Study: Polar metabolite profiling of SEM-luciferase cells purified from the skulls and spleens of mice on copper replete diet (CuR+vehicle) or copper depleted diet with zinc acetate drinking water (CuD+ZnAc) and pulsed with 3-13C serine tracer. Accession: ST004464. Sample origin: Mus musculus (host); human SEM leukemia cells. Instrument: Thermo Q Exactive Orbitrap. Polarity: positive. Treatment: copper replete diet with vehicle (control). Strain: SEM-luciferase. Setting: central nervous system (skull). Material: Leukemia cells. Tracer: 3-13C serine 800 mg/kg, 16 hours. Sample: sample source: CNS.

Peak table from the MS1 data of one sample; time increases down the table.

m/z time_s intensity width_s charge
241.125 543 3.5e5 13 -
306.047 544 8.5e5 14 -
510.035 544 7.8e5 17 -
302.052 544 7.0e5 14 -
310.101 544 6.3e5 11 -
298.024 544 4.1e5 10 -
570.034 544 3.9e5 8 -
150.058 544 3.1e5 78 -
292.093 544 1.7e5 7 -
530.987 545 1.6e6 9 1
502.035 545 1.5e6 11 -
376.974 545 1.5e6 13 -
542.039 545 8.3e5 11 -
300.081 545 4.8e5 21 -
710.979 545 4.5e5 8 1
320.060 545 3.6e5 14 -
337.129 545 3.1e5 10 -
687.056 545 3.1e5 10 -
394.331 545 2.9e5 143 -
482.168 545 2.8e5 11 -
345.018 547 1.4e6 10 -
712.977 547 5.7e5 7 -
328.111 547 5.6e5 15 -
190.046 547 5.4e5 10 -
445.357 547 5.4e5 175 -
488.328 547 4.5e5 118 -
708.982 547 4.1e5 10 -
699.005 547 4.0e5 6 -
214.046 547 3.8e5 15 -
398.060 547 3.5e5 11 -
210.078 547 3.2e5 34 -
407.059 547 2.3e5 9 -
390.968 548 1.5e6 14 1
378.971 548 1.0e6 10 -
394.961 548 7.6e5 13 -
378.050 548 7.6e5 18 -
155.010 548 4.6e5 7 -
309.117 548 4.5e5 30 -
620.402 548 4.1e5 129 -
97.027 548 3.5e5 19 -
548.999 548 2.9e5 5 -
714.975 548 2.9e5 5 -
331.040 549 7.4e5 14 -
164.055 549 7.3e5 18 -
380.970 549 6.7e5 11 -
281.130 549 3.2e5 30 -
184.096 549 3.1e5 15 -
461.332 549 2.8e5 40 -
184.051 549 2.4e5 14 -
843.098 550 5.6e5 9 -
284.043 550 5.5e5 16 -
164.073 550 4.6e5 21 -
321.040 550 4.3e5 16 -
159.112 550 3.1e5 8 -
935.108 550 2.1e5 8 -
238.087 551 6.2e5 9 -
137.064 551 5.8e5 26 -
460.177 551 3.6e5 80 -
205.084 551 2.8e5 10 -
249.102 551 2.8e5 6 -
302.008 551 2.6e5 17 -
118.065 551 1.9e5 22 -
782.009 552 1.2e6 11 1
786.006 552 7.9e5 8 -
522.102 552 7.6e5 11 -
789.587 552 5.7e5 49 -
621.998 552 5.6e5 10 -
264.031 552 5.1e5 9 -
458.281 552 3.9e5 42 -
633.050 552 3.9e5 8 -
330.032 552 3.9e5 14 -
293.103 552 3.7e5 17 -
290.018 552 3.6e5 23 -
264.039 552 2.9e5 19 -
453.029 552 2.6e5 10 -
263.068 552 2.6e5 24 -
916.116 553 1.5e6 10 -
511.064 553 1.4e6 13 -
600.015 553 1.2e6 9 -
361.035 553 8.4e5 11 -
497.026 553 7.7e5 13 -
829.074 553 5.7e5 11 -
351.135 553 3.9e5 15 -
663.419 553 3.6e5 26 -
679.014 553 3.6e5 9 -
643.058 553 3.4e5 11 -
134.081 553 2.4e5 13 -
302.075 555 4.5e5 18 -
603.097 555 4.2e5 15 -
249.057 555 3.2e5 24 -
270.094 555 3.1e5 34 -
878.021 555 3.1e5 13 -
148.079 555 2.9e5 25 -
160.180 555 2.0e5 11 -
766.067 556 1.4e6 10 -
858.075 556 6.6e5 10 -
192.032 556 4.9e5 16 -
777.014 556 4.6e5 8 -
168.157 556 3.5e5 96 -
227.180 556 2.3e5 15 -
363.036 556 2.0e5 13 -
755.078 556 1.9e5 6 -
760.553 557 1.3e6 49 -
97.028 557 1.2e6 16 -
213.014 557 8.3e5 14 -
917.119 557 5.7e5 10 -
813.118 557 5.3e5 10 -
352.304 557 4.7e5 50 -
227.063 557 4.0e5 9 -
472.067 557 4.0e5 15 -
133.079 557 2.6e5 11 -
472.101 557 2.4e5 10 -
505.981 557 2.3e5 11 -
129.065 557 2.3e5 19 -
297.123 557 2.2e5 11 -
95.005 557 2.1e5 7 -
790.591 557 1.9e5 14 -
110.034 557 1.8e5 9 -
370.033 557 1.7e5 9 -
347.009 558 1.5e6 14 -
721.473 558 1.1e6 44 1
465.963 558 8.2e5 14 -
639.038 558 6.8e5 9 -
877.018 558 5.5e5 10 -
680.447 558 4.6e5 39 -
342.053 558 4.6e5 13 -
508.076 558 4.5e5 13 -
411.141 558 4.4e5 23 -
471.971 558 4.3e5 10 -
172.071 558 3.9e5 18 -
553.017 558 3.5e5 11 -
663.071 558 3.4e5 11 -
774.022 558 3.3e5 10 -
613.073 558 2.8e5 10 -
107.008 558 2.7e5 11 -
214.069 558 2.7e5 55 -
491.003 558 2.6e5 15 -
775.068 558 2.4e5 8 -
196.060 558 2.2e5 11 -
732.519 558 2.2e5 11 -
248.071 558 2.2e5 21 -
71.939 558 2.0e5 16 -
758.536 558 1.9e5 14 -
776.015 558 1.7e5 6 -
658.969 558 1.5e5 9 -
350.996 559 7.1e5 13 -
247.087 559 6.4e5 18 -
810.568 559 4.7e5 40 -
742.055 559 4.4e5 7 -
400.232 559 3.3e5 33 -
341.058 559 3.2e5 14 -
202.179 559 2.6e5 18 -
234.020 559 2.1e5 7 -
71.938 559 1.5e5 6 -
296.120 560 1.0e6 188 -
296.052 560 5.6e5 15 -
337.026 560 3.7e5 13 -
444.306 560 3.5e5 120 -
393.083 560 3.0e5 16 -
174.997 560 1.8e5 7 -
176.055 561 8.8e5 28 -
230.061 561 7.4e5 26 -
244.052 561 4.9e5 17 -
293.105 561 4.8e5 13 -
526.397 561 3.0e5 21 -
232.077 561 2.7e5 16 -
247.123 561 2.5e5 8 -
256.088 563 1.1e6 26 -
788.584 563 1.0e6 42 -
257.036 563 6.1e5 13 -
572.033 563 6.0e5 10 -
832.008 563 6.0e5 9 -
293.071 563 4.5e5 13 -
932.098 563 4.4e5 5 -
819.093 563 4.1e5 9 -
178.070 563 3.1e5 23 -
946.125 563 2.9e5 8 -
136.021 563 2.6e5 22 -
263.042 563 2.6e5 15 -
729.012 563 2.3e5 8 -
296.094 563 1.8e5 7 -
168.065 564 1.1e6 14 -
360.097 564 1.0e6 15 -
791.123 564 1.0e6 13 1
192.049 564 1.0e6 17 -
755.109 564 7.2e5 11 1
126.054 564 6.1e5 11 -
232.124 564 5.2e5 10 -
646.010 564 4.9e5 13 -
844.407 564 4.8e5 15 -
428.359 564 4.3e5 177 -
211.167 564 3.1e5 15 -
652.018 564 2.7e5 8 -
96.044 564 2.5e5 22 -
653.113 564 2.1e5 8 -
402.065 564 1.7e5 11 -
145.068 564 1.6e5 7 -
112.075 564 1.4e5 6 -
175.071 565 7.6e5 19 -
184.054 565 4.0e5 13 -
184.089 565 3.9e5 17 -
426.966 565 3.0e5 10 -
325.062 565 2.6e5 14 -
209.152 565 2.5e5 15 -
307.054 565 2.5e5 9 -
185.091 565 1.6e5 6 -
255.058 566 1.1e6 11 -
239.027 566 9.5e5 10 -
187.079 566 5.4e5 15 -
174.039 566 3.3e5 16 -
205.080 566 3.2e5 28 -
342.087 566 3.0e5 8 -
274.084 566 2.8e5 15 -
292.093 566 2.5e5 9 -
123.044 566 2.4e5 8 -
637.102 566 2.3e5 6 -
190.107 566 2.2e5 11 -
570.423 566 1.8e5 16 -
103.058 566 1.8e5 9 -
210.059 567 9.7e5 19 -
177.086 567 3.5e5 47 -
202.107 567 3.3e5 11 -
122.081 567 2.9e5 13 -
132.121 567 2.7e5 18 -
378.062 567 2.3e5 13 -
114.091 568 1.5e6 65 -
466.033 568 1.4e6 9 -
235.088 568 1.3e6 19 -
771.058 568 1.3e6 7 -
456.051 568 8.0e5 7 -
262.096 568 6.2e5 23 -
412.367 568 5.5e5 33 -
591.003 568 5.2e5 7 -
845.410 568 3.3e5 16 -
401.050 568 2.8e5 7 -
117.102 568 2.7e5 9 -
141.018 568 2.7e5 17 -
630.099 568 2.6e5 9 -
347.058 568 2.6e5 10 -
776.052 568 2.5e5 5 -
496.001 568 2.5e5 8 -
353.046 569 5.9e5 9 -
912.080 569 5.5e5 8 -
480.060 569 4.6e5 8 -
646.054 569 4.5e5 14 -
365.050 569 4.5e5 17 -
83.233 569 3.6e5 8 -
83.232 569 3.0e5 9 -
302.232 569 2.8e5 22 -
210.194 569 2.7e5 30 -
278.077 569 2.6e5 15 -
158.044 569 1.8e5 9 -
71.939 569 1.7e5 5 -
245.036 571 1.1e6 14 -
142.020 571 1.1e6 6 -
756.141 571 1.1e6 8 1
112.039 571 8.7e5 30 -
165.087 571 8.0e5 23 -
607.046 571 6.5e5 6 -
470.977 571 4.7e5 46 -
396.061 571 4.3e5 7 -
300.073 571 4.2e5 15 -
276.110 571 3.7e5 9 -
965.076 571 3.7e5 14 1
425.156 571 3.0e5 11 -
416.049 571 3.0e5 6 -
154.049 571 2.7e5 34 -
435.194 571 2.4e5 50 -
372.975 571 2.4e5 7 -
748.069 571 2.4e5 5 -
142.020 572 1.6e6 6 -
851.064 572 1.2e6 11 1
386.042 572 6.9e5 8 -
484.077 572 6.6e5 11 -
270.140 572 4.8e5 17 -
752.483 572 2.2e5 9 -
557.057 572 2.0e5 9 -
438.195 572 1.8e5 13 -
347.151 573 8.6e5 14 -
131.033 573 5.0e5 21 -
897.165 573 4.6e5 11 -
326.995 573 4.2e5 36 -
912.136 573 2.8e5 19 -
239.134 573 2.7e5 17 -
106.111 573 2.6e5 31 -
142.030 574 1.2e6 22 -
188.175 574 9.4e5 18 -
939.107 574 7.9e5 6 -
868.595 574 7.9e5 7 -
798.083 574 5.5e5 6 -
532.086 574 5.4e5 17 -
465.991 574 4.6e5 15 -
527.046 574 4.0e5 9 -
570.965 574 3.4e5 17 -
80.973 574 3.4e5 16 -
233.062 574 3.3e5 15 -
165.011 574 3.2e5 30 -
400.284 574 2.3e5 23 -
142.043 574 2.2e5 15 -
587.031 575 1.6e6 14 -
143.023 575 1.0e6 22 -
512.022 575 6.6e5 16 -
342.996 575 6.2e5 17 -
653.040 575 4.8e5 11 -
679.555 575 4.4e5 9 2
152.056 575 1.7e5 9 -
120.966 576 1.2e6 34 -
728.051 576 1.1e6 13 -
576.040 576 9.8e5 11 2
220.000 576 9.0e5 15 -
179.981 576 7.4e5 32 -
78.455 576 6.8e5 11 -
306.019 576 6.2e5 25 -
353.098 576 6.1e5 15 -
869.072 576 5.2e5 10 -
774.084 576 4.3e5 10 -
778.567 576 3.9e5 8 -
758.059 576 3.7e5 15 -
794.061 576 3.3e5 7 -
668.065 576 3.1e5 8 2
919.590 576 2.8e5 7 -
466.082 576 2.4e5 16 -
157.169 576 1.9e5 16 -
739.073 578 1.7e6 8 2
787.571 578 1.5e6 13 -
950.610 578 1.3e6 7 1
858.083 578 6.8e5 10 -
549.045 578 4.3e5 13 -
70.760 578 3.3e5 15 -
898.080 578 3.3e5 11 -
711.984 578 3.2e5 14 -
407.085 578 3.1e5 14 -
750.566 578 3.1e5 6 -
94.122 578 2.7e5 9 -
787.076 578 2.7e5 11 -
86.288 578 2.0e5 6 -
106.015 578 1.7e5 6 -
283.049 579 1.2e6 9 -
371.017 579 1.1e6 22 -
880.599 579 9.1e5 9 2
636.060 579 7.9e5 10 2
104.110 579 7.0e5 28 -
928.595 579 6.9e5 9 2
78.454 579 5.3e5 10 -
717.561 579 5.0e5 10 -
70.120 579 3.6e5 13 -
283.161 579 3.6e5 10 -
94.124 579 3.2e5 9 -
939.608 579 2.9e5 11 -
401.039 579 2.6e5 13 -
725.046 579 2.6e5 8 -
70.119 579 2.5e5 13 -
730.014 579 2.5e5 7 -
762.561 579 2.4e5 26 -
717.060 580 1.5e6 11 -
773.082 580 1.3e6 13 -
284.033 580 1.1e6 16 -
914.104 580 6.8e5 10 -
757.057 580 5.6e5 17 -
820.576 580 5.0e5 10 2
697.068 580 3.5e5 13 -
568.057 580 2.5e5 10 -
654.043 580 2.5e5 7 -
307.020 580 1.9e5 19 -
966.596 581 6.7e5 6 -
647.051 581 5.9e5 10 -
439.144 581 3.3e5 14 -
161.992 581 2.8e5 39 -
138.042 581 2.6e5 16 -
461.994 581 2.6e5 18 -
198.075 581 2.3e5 38 -
150.026 581 2.2e5 8 -
945.074 582 1.5e6 6 1
825.570 582 1.5e6 5 -
755.059 582 1.4e6 7 2
142.033 582 9.2e5 17 -
896.082 582 9.0e5 6 -
788.069 582 8.4e5 10 -
283.057 582 7.3e5 6 -
858.580 582 5.0e5 11 -
142.072 582 4.6e5 8 -
491.978 582 4.4e5 15 -
826.070 582 4.3e5 6 -
283.165 582 3.5e5 18 -
896.582 582 3.2e5 6 -
427.047 582 3.1e5 10 -
374.042 582 2.4e5 9 -
174.075 582 2.1e5 32 -
106.086 582 1.9e5 6 -
280.153 582 1.8e5 14 -
684.548 583 1.1e6 6 -
874.560 583 5.6e5 5 -
142.038 583 3.5e5 17 -
826.030 583 3.4e5 6 -
210.074 583 3.0e5 13 -
663.419 583 2.6e5 90 -
506.058 583 2.3e5 16 -
210.194 583 2.2e5 89 -
685.009 584 5.3e5 10 -
853.038 584 3.9e5 5 -
